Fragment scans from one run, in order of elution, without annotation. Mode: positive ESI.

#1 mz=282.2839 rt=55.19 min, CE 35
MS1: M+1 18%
95.0325[4]; 109.0189[4]; 127.9759[4]; 134.0912[5]; 149.1088[9]; 163.1916[7]; 191.1581[4]; 226.2883[4]; 247.2932[83]; 265.1830[100]

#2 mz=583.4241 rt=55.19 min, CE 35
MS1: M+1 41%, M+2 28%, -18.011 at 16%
209.1860[5]; 221.1087[15]; 377.2243[7]; 385.3506[7]; 399.4003[5]; 425.4103[11]; 477.3231[6]; 491.4019[100]; 547.4708[6]; 565.4835[37]

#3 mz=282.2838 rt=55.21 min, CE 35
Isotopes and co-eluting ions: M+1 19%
114.1311[5]; 149.1417[10]; 163.1983[7]; 170.1098[5]; 177.1506[8]; 184.1429[5]; 247.2450[88]; 248.3066[17]; 265.2440[100]; 266.2942[17]

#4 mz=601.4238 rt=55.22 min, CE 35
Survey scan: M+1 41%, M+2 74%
221.1441[19]; 223.2539[13]; 379.2775[8]; 391.3086[9]; 443.3118[11]; 508.7830[58]; 509.5314[100]; 581.4199[19]; 582.4264[25]; 583.4496[59]

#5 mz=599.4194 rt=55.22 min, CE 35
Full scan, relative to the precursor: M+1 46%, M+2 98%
209.1842[6]; 221.1035[22]; 299.2723[5]; 377.2672[9]; 391.4179[9]; 431.3834[6]; 441.2955[9]; 507.4259[100]; 563.4243[11]; 581.4218[55]

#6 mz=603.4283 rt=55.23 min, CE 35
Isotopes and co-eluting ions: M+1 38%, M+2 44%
223.1654[19]; 379.2755[9]; 393.2577[8]; 445.3822[12]; 510.5313[31]; 511.3891[100]; 565.3431[9]; 583.4481[29]; 584.5601[22]; 585.4264[27]

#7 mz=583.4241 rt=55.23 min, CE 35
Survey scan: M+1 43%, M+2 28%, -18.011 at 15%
221.1304[14]; 375.3235[7]; 377.2423[8]; 385.3431[6]; 399.3129[5]; 425.4991[9]; 477.4028[6]; 491.4504[100]; 547.4593[7]; 565.3867[41]

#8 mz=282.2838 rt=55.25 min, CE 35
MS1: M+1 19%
95.0452[6]; 135.1566[7]; 149.1064[11]; 163.1653[8]; 177.1602[8]; 184.1525[6]; 212.2649[6]; 247.2622[88]; 265.2314[100]; 266.3011[20]

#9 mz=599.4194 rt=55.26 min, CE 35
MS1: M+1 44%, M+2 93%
209.1380[6]; 221.1122[23]; 364.1221[6]; 377.2469[8]; 391.3771[11]; 431.3901[6]; 441.3414[8]; 507.3774[100]; 563.4589[10]; 581.3682[60]

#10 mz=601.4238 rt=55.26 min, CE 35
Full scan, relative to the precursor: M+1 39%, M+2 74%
209.2185[8]; 221.0952[16]; 223.2620[11]; 443.2645[9]; 507.4071[8]; 508.5886[35]; 509.3653[100]; 581.4302[12]; 582.4573[21]; 583.4713[50]

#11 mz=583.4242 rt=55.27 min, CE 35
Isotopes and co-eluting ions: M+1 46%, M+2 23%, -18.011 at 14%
221.2569[16]; 375.3007[7]; 377.3016[9]; 385.2986[7]; 415.3914[6]; 425.4534[11]; 477.4409[6]; 491.3301[100]; 547.4147[6]; 565.5436[46]

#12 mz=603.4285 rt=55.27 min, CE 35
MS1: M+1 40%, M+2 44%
221.2377[8]; 223.2145[17]; 419.4090[8]; 445.4111[10]; 510.5316[24]; 511.3963[100]; 582.8145[12]; 583.4600[25]; 584.3644[16]; 585.4896[32]

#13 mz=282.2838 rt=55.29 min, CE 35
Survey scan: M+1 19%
95.1317[6]; 97.0986[5]; 135.1696[8]; 163.1523[9]; 177.1019[6]; 191.2474[6]; 247.2405[90]; 248.2695[17]; 265.2213[100]; 266.1791[18]

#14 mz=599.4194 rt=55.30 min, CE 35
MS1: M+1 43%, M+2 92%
221.1041[25]; 299.2553[7]; 377.1428[10]; 391.3499[12]; 431.3184[8]; 441.3094[7]; 489.3323[6]; 507.3571[100]; 563.4130[11]; 581.3981[69]

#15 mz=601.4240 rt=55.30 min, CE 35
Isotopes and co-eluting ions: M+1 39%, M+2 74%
221.1812[13]; 223.1639[14]; 377.4241[6]; 379.2232[9]; 495.2108[7]; 508.4716[19]; 509.3716[100]; 581.4296[14]; 582.4279[13]; 583.4119[57]

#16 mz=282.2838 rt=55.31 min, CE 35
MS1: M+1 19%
135.1294[3]; 136.1765[3]; 149.1281[3]; 163.1873[3]; 164.1838[4]; 192.1722[3]; 199.2554[5]; 213.1799[3]; 248.2267[86]; 266.1884[100]

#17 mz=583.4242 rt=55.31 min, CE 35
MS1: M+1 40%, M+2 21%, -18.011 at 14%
221.2756[14]; 375.2945[7]; 377.2385[7]; 415.4965[8]; 425.3506[9]; 477.3535[7]; 491.4608[100]; 547.4951[7]; 564.9080[6]; 565.5380[40]

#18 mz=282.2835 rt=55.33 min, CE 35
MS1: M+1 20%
95.0462[6]; 135.1525[8]; 149.1018[12]; 163.1304[8]; 177.2261[7]; 212.1850[6]; 247.2184[84]; 248.2328[17]; 265.2296[100]; 266.2643[21]

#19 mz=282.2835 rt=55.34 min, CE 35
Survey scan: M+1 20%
95.0216[4]; 135.1345[5]; 136.0606[4]; 149.0826[3]; 150.1254[4]; 152.0564[3]; 156.1134[2]; 163.1613[3]; 248.1946[86]; 266.1956[100]

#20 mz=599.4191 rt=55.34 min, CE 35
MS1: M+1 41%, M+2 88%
209.2677[7]; 221.1384[30]; 377.2645[10]; 391.3076[11]; 431.2891[8]; 441.4164[10]; 489.4581[7]; 507.3172[100]; 563.3463[12]; 581.3981[79]

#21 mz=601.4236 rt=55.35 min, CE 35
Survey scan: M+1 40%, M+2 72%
221.0198[24]; 223.1626[16]; 299.2118[10]; 391.2756[9]; 443.2585[10]; 508.7715[34]; 509.3828[100]; 581.4301[14]; 582.6069[15]; 583.3915[56]

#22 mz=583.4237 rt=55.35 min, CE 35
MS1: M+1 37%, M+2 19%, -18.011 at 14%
221.2323[18]; 375.3522[6]; 377.3210[8]; 385.2842[6]; 399.4263[6]; 415.2135[6]; 425.2996[13]; 477.3510[8]; 491.3112[100]; 565.4482[49]

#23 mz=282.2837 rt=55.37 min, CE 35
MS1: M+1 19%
135.1259[9]; 149.1586[11]; 156.0759[6]; 163.1515[9]; 177.1899[7]; 191.2379[6]; 247.2120[92]; 248.3033[17]; 265.2308[100]; 266.1881[18]

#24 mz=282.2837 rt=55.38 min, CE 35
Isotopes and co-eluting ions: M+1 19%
135.1039[4]; 136.1580[4]; 149.1399[4]; 150.1485[5]; 163.1797[4]; 164.1755[5]; 178.1201[4]; 227.2716[4]; 248.2578[96]; 266.2858[100]

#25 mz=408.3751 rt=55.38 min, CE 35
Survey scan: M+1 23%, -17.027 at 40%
195.1723[3]; 390.9923[100]

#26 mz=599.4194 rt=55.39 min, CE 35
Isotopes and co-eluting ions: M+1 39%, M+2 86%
209.2202[7]; 221.1245[28]; 299.2145[8]; 377.3810[12]; 391.3952[11]; 431.1835[9]; 493.4330[6]; 507.3317[100]; 563.4102[11]; 581.3450[72]

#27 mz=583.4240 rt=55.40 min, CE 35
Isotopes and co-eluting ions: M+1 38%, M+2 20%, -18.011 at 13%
221.1365[16]; 375.2756[4]; 377.2549[7]; 385.2799[5]; 415.4937[6]; 425.2928[11]; 477.2961[6]; 491.3492[100]; 547.4385[5]; 565.3316[46]

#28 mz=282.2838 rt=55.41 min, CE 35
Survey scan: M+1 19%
109.1312[6]; 121.0634[6]; 135.1496[9]; 163.1561[7]; 177.1506[6]; 184.1206[6]; 212.2130[6]; 247.2089[90]; 265.2628[100]; 266.2449[17]

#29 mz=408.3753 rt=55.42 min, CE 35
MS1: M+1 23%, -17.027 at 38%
195.1628[3]; 391.0266[100]

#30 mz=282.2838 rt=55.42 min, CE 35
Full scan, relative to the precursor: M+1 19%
135.1743[5]; 150.1821[5]; 164.1874[6]; 185.2248[4]; 199.2166[3]; 213.2650[4]; 227.2216[4]; 248.2208[87]; 265.1978[5]; 266.2295[100]

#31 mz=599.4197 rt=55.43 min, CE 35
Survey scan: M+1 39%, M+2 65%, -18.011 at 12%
221.2704[29]; 289.3557[5]; 365.3979[5]; 377.3304[9]; 391.4111[10]; 441.3363[9]; 507.3516[100]; 539.3246[5]; 563.4152[8]; 581.3970[65]

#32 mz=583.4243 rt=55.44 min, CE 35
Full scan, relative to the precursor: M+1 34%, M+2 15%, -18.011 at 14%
209.2547[7]; 221.2367[16]; 365.2983[7]; 377.3322[7]; 415.2274[8]; 425.3475[12]; 477.4060[6]; 491.4331[100]; 509.3668[6]; 565.3748[54]

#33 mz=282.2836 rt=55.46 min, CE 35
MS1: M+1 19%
95.1282[5]; 97.0895[5]; 134.1229[5]; 167.1323[4]; 170.1456[5]; 177.1744[5]; 191.2095[5]; 247.2722[87]; 265.2332[100]; 266.2328[15]

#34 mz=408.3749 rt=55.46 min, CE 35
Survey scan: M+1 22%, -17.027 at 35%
195.2263[4]; 390.4271[10]; 391.0514[100]; 391.7016[2]

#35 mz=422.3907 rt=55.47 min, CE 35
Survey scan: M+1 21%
133.1435[2]; 151.1169[1]; 179.1671[1]; 195.0577[100]; 391.1629[94]; 404.3692[1]

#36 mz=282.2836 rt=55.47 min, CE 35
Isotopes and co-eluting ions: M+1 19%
134.1189[4]; 136.1714[4]; 142.1366[4]; 149.1879[5]; 150.1519[4]; 163.1349[3]; 192.1711[4]; 213.2244[7]; 248.2037[92]; 266.2466[100]

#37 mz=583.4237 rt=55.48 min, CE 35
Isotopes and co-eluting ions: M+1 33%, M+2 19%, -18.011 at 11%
207.2314[6]; 221.0995[15]; 286.9982[6]; 377.1838[10]; 391.3646[6]; 403.2267[7]; 425.4296[18]; 443.4614[6]; 491.3818[100]; 565.3490[53]

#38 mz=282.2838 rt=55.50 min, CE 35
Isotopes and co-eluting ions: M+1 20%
134.0807[6]; 135.1371[8]; 156.1979[5]; 163.1228[10]; 177.2104[6]; 198.2317[5]; 247.2551[91]; 248.3107[18]; 265.2299[100]; 266.2964[20]

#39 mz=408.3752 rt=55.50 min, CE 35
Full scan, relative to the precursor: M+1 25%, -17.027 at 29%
195.2117[3]; 390.5176[16]; 391.1784[100]

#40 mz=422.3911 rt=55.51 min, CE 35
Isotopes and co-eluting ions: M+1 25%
133.1352[3]; 177.0843[1]; 195.1351[91]; 390.9798[100]; 391.7050[1]; 404.2793[1]

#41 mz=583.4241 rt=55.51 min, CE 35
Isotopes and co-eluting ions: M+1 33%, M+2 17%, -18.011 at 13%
221.2599[18]; 299.0478[5]; 357.3734[6]; 375.2689[7]; 377.3533[8]; 425.4590[13]; 477.3116[7]; 491.4213[100]; 547.4210[7]; 565.4610[38]

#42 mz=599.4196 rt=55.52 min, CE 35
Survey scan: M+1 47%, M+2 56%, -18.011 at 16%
221.1582[31]; 377.2577[7]; 391.4064[12]; 441.3593[10]; 489.3055[8]; 493.3953[6]; 507.4693[100]; 563.4458[13]; 580.8256[12]; 581.4709[48]

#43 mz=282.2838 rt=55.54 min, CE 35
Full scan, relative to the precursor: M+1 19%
134.1007[11]; 135.0774[8]; 149.1097[9]; 163.1344[9]; 177.1813[6]; 191.2081[6]; 247.2603[90]; 248.3090[13]; 265.1645[100]; 266.2612[17]

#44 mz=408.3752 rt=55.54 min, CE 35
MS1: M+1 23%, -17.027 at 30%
195.1467[3]; 391.1353[100]

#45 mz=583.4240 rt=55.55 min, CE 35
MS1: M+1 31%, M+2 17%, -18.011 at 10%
209.1755[5]; 221.2734[14]; 235.2730[5]; 377.1605[10]; 385.2088[5]; 425.4559[11]; 477.5188[6]; 491.3860[100]; 547.3722[8]; 565.3472[55]

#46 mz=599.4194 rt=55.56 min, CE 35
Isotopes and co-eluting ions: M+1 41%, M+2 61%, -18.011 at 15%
207.2301[8]; 221.2519[28]; 233.0841[8]; 331.1483[5]; 391.3366[12]; 441.1080[6]; 506.8491[12]; 507.4882[100]; 563.3802[18]; 581.3764[85]

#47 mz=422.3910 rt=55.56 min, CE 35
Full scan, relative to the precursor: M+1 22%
133.1426[2]; 195.0697[85]; 391.0118[100]; 404.4051[2]

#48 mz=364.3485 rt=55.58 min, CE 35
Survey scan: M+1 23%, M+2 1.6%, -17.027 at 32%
151.0830[16]; 303.2646[1]; 305.3532[1]; 306.3692[2]; 345.9615[11]; 346.8739[100]; 348.0982[3]

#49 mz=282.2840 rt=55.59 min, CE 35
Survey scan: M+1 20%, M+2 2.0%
134.1165[18]; 149.1764[9]; 156.1885[5]; 170.0551[6]; 177.1397[7]; 191.2044[6]; 211.2346[7]; 212.2607[5]; 247.2339[86]; 265.2002[100]

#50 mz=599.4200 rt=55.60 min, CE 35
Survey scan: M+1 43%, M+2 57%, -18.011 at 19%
209.1924[8]; 221.1979[30]; 299.2391[8]; 391.3199[10]; 441.4293[8]; 493.1536[7]; 506.8173[15]; 507.4751[100]; 563.3258[18]; 581.2515[82]

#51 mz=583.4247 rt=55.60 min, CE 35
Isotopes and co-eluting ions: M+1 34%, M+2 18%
207.2006[5]; 221.2727[15]; 377.3762[5]; 385.4010[6]; 425.3222[11]; 477.2728[5]; 491.3589[100]; 547.4820[5]; 564.7512[9]; 565.4692[34]

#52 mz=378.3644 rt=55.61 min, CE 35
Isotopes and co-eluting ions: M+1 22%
132.9932[3]; 151.0618[100]; 318.0162[1]; 346.1971[5]; 346.8757[30]; 360.2592[1]

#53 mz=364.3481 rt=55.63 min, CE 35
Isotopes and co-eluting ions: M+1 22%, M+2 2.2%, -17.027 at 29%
151.1734[17]; 305.3278[2]; 306.2723[1]; 345.9331[11]; 346.8871[100]; 348.0768[2]

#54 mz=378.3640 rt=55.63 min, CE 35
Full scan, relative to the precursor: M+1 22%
133.0570[2]; 151.0293[100]; 318.1483[2]; 346.7567[35]

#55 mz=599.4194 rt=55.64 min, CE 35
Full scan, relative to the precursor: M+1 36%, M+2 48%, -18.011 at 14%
221.1413[25]; 233.1250[5]; 364.1954[5]; 365.3709[5]; 391.3410[10]; 427.3057[6]; 441.4203[7]; 507.3647[100]; 563.4804[12]; 581.3140[56]

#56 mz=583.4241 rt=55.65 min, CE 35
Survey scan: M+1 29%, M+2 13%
209.2156[6]; 221.2047[19]; 375.3298[4]; 377.3488[6]; 385.3241[5]; 399.3618[5]; 425.2640[11]; 477.4354[7]; 491.3446[100]; 565.4579[35]

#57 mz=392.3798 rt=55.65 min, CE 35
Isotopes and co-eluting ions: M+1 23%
151.0403[100]; 195.0720[39]; 196.1794[22]; 293.2286[2]; 328.9137[2]; 332.3162[2]; 336.2686[2]; 346.9448[40]; 357.0766[3]; 374.1971[5]

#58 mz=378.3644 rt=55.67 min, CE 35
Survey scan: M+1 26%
133.0769[2]; 151.0281[100]; 247.2457[2]; 317.2767[6]; 318.2620[2]; 345.7806[2]; 346.8906[30]; 347.9157[5]; 359.1501[2]; 361.2924[2]

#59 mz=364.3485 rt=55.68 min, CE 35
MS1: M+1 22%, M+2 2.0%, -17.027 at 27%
151.1178[20]; 346.2752[27]; 347.0869[100]

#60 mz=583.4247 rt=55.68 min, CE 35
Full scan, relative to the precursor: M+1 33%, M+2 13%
221.2314[13]; 375.2974[4]; 377.2730[6]; 385.3254[5]; 425.3780[13]; 477.2326[6]; 491.4062[100]; 509.4433[4]; 547.4611[5]; 565.4148[31]

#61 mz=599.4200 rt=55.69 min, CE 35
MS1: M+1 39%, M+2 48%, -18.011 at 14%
209.2352[5]; 221.0520[22]; 233.2310[6]; 247.1658[4]; 377.3265[5]; 391.2534[9]; 441.2994[10]; 507.3891[100]; 563.4439[10]; 581.3325[51]

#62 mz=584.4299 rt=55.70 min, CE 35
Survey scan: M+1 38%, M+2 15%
221.2681[11]; 352.2764[11]; 431.3806[7]; 438.5123[12]; 491.3847[20]; 492.3342[100]; 504.4689[38]; 548.4171[7]; 566.4841[25]; 567.3597[10]

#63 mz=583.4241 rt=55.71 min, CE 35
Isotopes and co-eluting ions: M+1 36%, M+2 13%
221.1881[18]; 377.2414[8]; 425.4042[12]; 490.5970[14]; 491.4111[100]; 492.3770[27]; 547.3164[7]; 564.5489[12]; 565.4256[33]; 566.4062[15]

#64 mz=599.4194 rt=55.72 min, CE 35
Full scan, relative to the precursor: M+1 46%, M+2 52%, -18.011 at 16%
221.1152[28]; 299.2206[7]; 391.3995[9]; 441.4367[11]; 506.8243[9]; 507.4677[100]; 539.0995[7]; 563.4905[11]; 580.8068[9]; 581.4224[49]

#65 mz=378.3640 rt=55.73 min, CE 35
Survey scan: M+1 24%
133.0166[3]; 151.0949[100]; 346.3747[7]; 347.0843[33]

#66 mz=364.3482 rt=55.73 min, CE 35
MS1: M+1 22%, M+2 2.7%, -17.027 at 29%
151.0545[18]; 169.1206[2]; 304.1783[3]; 305.2378[4]; 310.3609[2]; 314.2040[1]; 318.9103[1]; 332.7036[2]; 346.2487[26]; 347.0344[100]

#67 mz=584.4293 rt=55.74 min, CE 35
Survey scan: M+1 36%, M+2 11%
221.1578[10]; 378.3422[5]; 426.3573[9]; 438.3212[14]; 491.4304[28]; 492.4800[100]; 504.4265[38]; 535.3035[7]; 566.4303[36]; 567.4006[6]

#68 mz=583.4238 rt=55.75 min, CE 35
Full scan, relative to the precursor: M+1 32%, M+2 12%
221.2363[18]; 425.4121[12]; 477.2349[10]; 490.6848[25]; 491.3677[100]; 492.3534[29]; 547.2304[8]; 564.2258[10]; 565.3828[34]; 566.4478[15]

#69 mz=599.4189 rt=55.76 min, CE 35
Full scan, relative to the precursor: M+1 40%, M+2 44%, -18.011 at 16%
221.1921[24]; 341.3979[4]; 365.3856[5]; 377.1853[6]; 391.2501[5]; 419.4986[6]; 441.3208[7]; 507.3109[100]; 563.3978[10]; 581.3945[57]

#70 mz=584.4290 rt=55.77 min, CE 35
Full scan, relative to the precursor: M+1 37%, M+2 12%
221.1048[16]; 352.2745[13]; 426.4572[11]; 438.3321[16]; 491.2924[27]; 492.3865[100]; 504.2707[40]; 535.3002[7]; 548.4546[6]; 566.4106[38]

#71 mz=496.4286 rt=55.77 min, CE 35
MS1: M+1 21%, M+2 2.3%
283.2300[2]; 285.0890[1]; 465.1181[3]; 479.2253[100]; 479.8741[1]

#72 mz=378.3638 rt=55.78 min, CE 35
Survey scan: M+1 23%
133.1155[4]; 151.1259[100]; 157.1108[1]; 235.2765[1]; 318.2874[2]; 329.0137[1]; 345.1101[2]; 346.2166[8]; 346.9203[38]; 360.4226[2]

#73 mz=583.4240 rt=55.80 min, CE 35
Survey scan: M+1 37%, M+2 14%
221.1317[17]; 385.4225[5]; 425.3365[11]; 477.3964[5]; 491.2648[100]; 492.4282[20]; 537.1520[6]; 564.2145[6]; 565.3975[32]; 566.4024[8]

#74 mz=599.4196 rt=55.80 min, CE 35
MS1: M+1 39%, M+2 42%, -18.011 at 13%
209.2439[6]; 221.2434[28]; 377.1987[6]; 391.2379[11]; 441.4366[11]; 493.4296[6]; 507.3345[100]; 563.4233[11]; 580.7969[7]; 581.4272[54]

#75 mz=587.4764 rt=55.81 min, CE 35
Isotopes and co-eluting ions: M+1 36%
397.3939[5]; 475.4508[13]; 477.4957[13]; 489.4540[13]; 494.8917[6]; 495.5525[36]; 503.4714[9]; 513.3174[9]; 551.5155[6]; 569.3954[100]

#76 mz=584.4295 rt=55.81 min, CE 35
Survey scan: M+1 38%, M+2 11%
222.1482[9]; 325.2415[10]; 352.2667[13]; 426.2704[12]; 438.3459[16]; 491.3544[39]; 492.3879[100]; 504.4047[43]; 548.5430[13]; 566.4952[34]

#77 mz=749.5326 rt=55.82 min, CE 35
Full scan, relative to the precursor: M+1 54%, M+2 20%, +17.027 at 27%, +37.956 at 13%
569.4615[1]; 585.6247[2]; 587.4307[100]; 599.2402[1]; 607.2975[1]; 611.6552[2]; 695.4554[4]; 713.3213[6]; 730.2393[1]; 731.4449[6]

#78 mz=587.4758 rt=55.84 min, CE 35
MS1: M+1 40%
475.4557[9]; 477.4677[12]; 489.3908[15]; 490.4688[6]; 495.4905[37]; 496.4789[13]; 503.4039[7]; 513.4530[8]; 569.3627[100]; 570.4803[26]

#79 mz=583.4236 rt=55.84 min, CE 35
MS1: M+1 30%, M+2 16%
221.2408[18]; 364.3436[3]; 377.4042[4]; 385.2630[6]; 399.3989[5]; 425.3839[12]; 477.3185[7]; 491.4099[100]; 547.4702[4]; 565.4057[33]

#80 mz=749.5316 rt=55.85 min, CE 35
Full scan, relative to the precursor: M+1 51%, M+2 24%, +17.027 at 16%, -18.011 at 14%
569.4102[2]; 585.4595[2]; 587.4290[100]; 599.4592[1]; 611.5433[1]; 677.5148[2]; 695.3630[3]; 713.6039[4]; 730.2610[2]; 731.4872[7]

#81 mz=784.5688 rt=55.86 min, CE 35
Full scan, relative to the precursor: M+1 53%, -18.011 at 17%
391.2612[6]; 469.2310[8]; 598.4620[9]; 622.4057[7]; 626.8031[13]; 643.3773[100]; 654.2183[8]; 717.7361[12]; 721.5632[13]; 766.6909[18]

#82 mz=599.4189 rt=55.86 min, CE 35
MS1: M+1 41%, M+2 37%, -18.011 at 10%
221.2071[29]; 301.3337[5]; 391.3055[8]; 419.3162[5]; 427.3935[6]; 493.5264[5]; 507.3220[100]; 539.2518[6]; 563.4321[8]; 581.3701[63]

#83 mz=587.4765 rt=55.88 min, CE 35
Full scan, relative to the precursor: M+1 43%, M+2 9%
475.4217[12]; 477.3619[14]; 489.3602[15]; 495.3974[42]; 496.4461[12]; 503.3582[8]; 513.4013[11]; 568.2507[7]; 569.4124[100]; 570.5266[34]

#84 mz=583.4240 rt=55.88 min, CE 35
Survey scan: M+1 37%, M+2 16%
209.1399[4]; 221.1171[16]; 261.1811[4]; 377.2178[7]; 399.3203[6]; 425.3055[12]; 477.2408[7]; 491.3898[100]; 547.4941[5]; 565.4268[38]

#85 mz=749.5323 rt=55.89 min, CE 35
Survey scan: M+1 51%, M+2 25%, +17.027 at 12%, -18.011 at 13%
585.4994[2]; 587.4664[100]; 611.4506[1]; 629.3599[1]; 677.5510[2]; 695.3796[4]; 713.4537[5]; 730.1378[2]; 731.3407[6]

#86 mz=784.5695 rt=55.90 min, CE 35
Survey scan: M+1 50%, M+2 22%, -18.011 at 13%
387.4167[42]; 419.3348[27]; 565.4526[36]; 585.5464[22]; 613.5943[29]; 623.4708[21]; 643.4642[100]; 686.8933[25]; 728.2025[28]; 766.5162[44]

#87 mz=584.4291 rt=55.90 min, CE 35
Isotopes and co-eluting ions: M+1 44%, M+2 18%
221.1101[18]; 352.4071[11]; 365.3696[8]; 391.4666[12]; 438.4335[13]; 491.4959[35]; 492.3022[100]; 504.5021[43]; 548.4225[10]; 566.3510[46]

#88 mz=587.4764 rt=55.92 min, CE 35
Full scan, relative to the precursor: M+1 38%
475.4072[14]; 477.4830[16]; 489.4442[17]; 495.4583[46]; 496.5109[13]; 503.3777[12]; 513.3538[11]; 568.6506[18]; 569.4987[100]; 570.4547[35]

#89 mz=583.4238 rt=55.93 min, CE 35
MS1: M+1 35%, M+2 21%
221.2416[14]; 377.1517[8]; 385.3349[7]; 399.3650[6]; 425.3278[11]; 445.3812[6]; 477.4351[8]; 491.4138[100]; 547.3782[5]; 565.3919[41]

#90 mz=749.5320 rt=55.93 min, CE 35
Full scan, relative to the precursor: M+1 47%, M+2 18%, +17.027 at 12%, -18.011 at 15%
585.5682[1]; 587.4537[100]; 599.4174[2]; 607.3194[1]; 611.5073[2]; 677.5298[2]; 695.4865[4]; 713.5632[6]; 730.3271[3]; 731.3723[8]

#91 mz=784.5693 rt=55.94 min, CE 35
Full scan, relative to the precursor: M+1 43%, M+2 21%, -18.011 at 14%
387.4046[26]; 467.3774[24]; 489.4030[50]; 575.1834[29]; 585.2513[34]; 643.4271[100]; 703.3914[26]; 735.1461[57]; 766.5703[42]; 767.4623[27]

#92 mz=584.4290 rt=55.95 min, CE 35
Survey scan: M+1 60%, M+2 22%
221.0634[13]; 352.3519[21]; 426.4169[12]; 438.4254[19]; 491.3571[28]; 492.5114[100]; 503.7292[11]; 504.4065[40]; 548.3087[8]; 566.3680[55]

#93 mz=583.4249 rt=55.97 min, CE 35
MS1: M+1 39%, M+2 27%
221.1765[15]; 375.2402[7]; 377.2632[7]; 425.2961[8]; 445.3586[8]; 477.2661[7]; 491.3099[100]; 492.4700[18]; 565.2729[69]; 566.4633[9]

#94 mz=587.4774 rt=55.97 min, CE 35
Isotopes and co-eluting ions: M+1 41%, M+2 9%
397.2935[4]; 475.5176[10]; 477.4883[12]; 489.3987[15]; 495.4249[39]; 503.4185[6]; 513.3820[7]; 517.4348[5]; 531.4750[5]; 569.4122[100]

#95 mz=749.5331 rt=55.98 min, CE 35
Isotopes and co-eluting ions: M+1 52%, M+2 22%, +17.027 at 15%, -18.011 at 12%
569.5903[2]; 585.5955[3]; 587.4683[100]; 599.4748[2]; 607.3411[1]; 608.3957[2]; 677.4294[2]; 695.7285[2]; 713.5500[5]; 731.2454[8]

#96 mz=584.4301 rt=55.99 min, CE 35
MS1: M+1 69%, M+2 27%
221.1208[18]; 352.2944[15]; 391.3985[9]; 426.2886[9]; 438.2984[19]; 491.2545[21]; 492.4828[100]; 504.4843[42]; 566.3297[65]; 567.2606[9]

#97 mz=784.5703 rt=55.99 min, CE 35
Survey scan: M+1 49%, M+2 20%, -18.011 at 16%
387.3212[40]; 473.3475[11]; 502.5477[11]; 528.8406[14]; 622.8199[13]; 643.0529[29]; 643.6729[100]; 717.2643[15]; 735.4802[16]; 766.7982[15]

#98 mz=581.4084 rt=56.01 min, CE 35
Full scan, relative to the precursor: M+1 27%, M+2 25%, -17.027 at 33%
221.1064[22]; 377.2944[10]; 425.3572[11]; 490.4584[12]; 491.3772[100]; 492.4890[16]; 547.3470[11]; 564.4361[13]; 565.3741[75]; 566.5535[12]

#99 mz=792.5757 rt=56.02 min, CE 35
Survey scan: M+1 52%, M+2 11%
491.3554[15]; 495.1979[10]; 496.1527[8]; 521.3192[7]; 595.4387[9]; 613.4391[100]; 742.3369[10]; 757.2738[8]; 774.3740[23]; 775.5460[10]

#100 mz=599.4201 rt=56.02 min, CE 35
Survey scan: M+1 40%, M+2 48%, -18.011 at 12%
221.1699[24]; 287.1981[6]; 299.3373[5]; 364.3109[5]; 391.3276[8]; 415.2911[6]; 441.4793[6]; 507.4423[100]; 563.1738[7]; 581.3785[63]

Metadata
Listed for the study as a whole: Physcomitrium patens, blank sample
MS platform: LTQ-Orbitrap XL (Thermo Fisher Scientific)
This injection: tissue: gametophore; organism: Physcomitrium patens; treatment: 18O treatment; strain: Gransden
Study: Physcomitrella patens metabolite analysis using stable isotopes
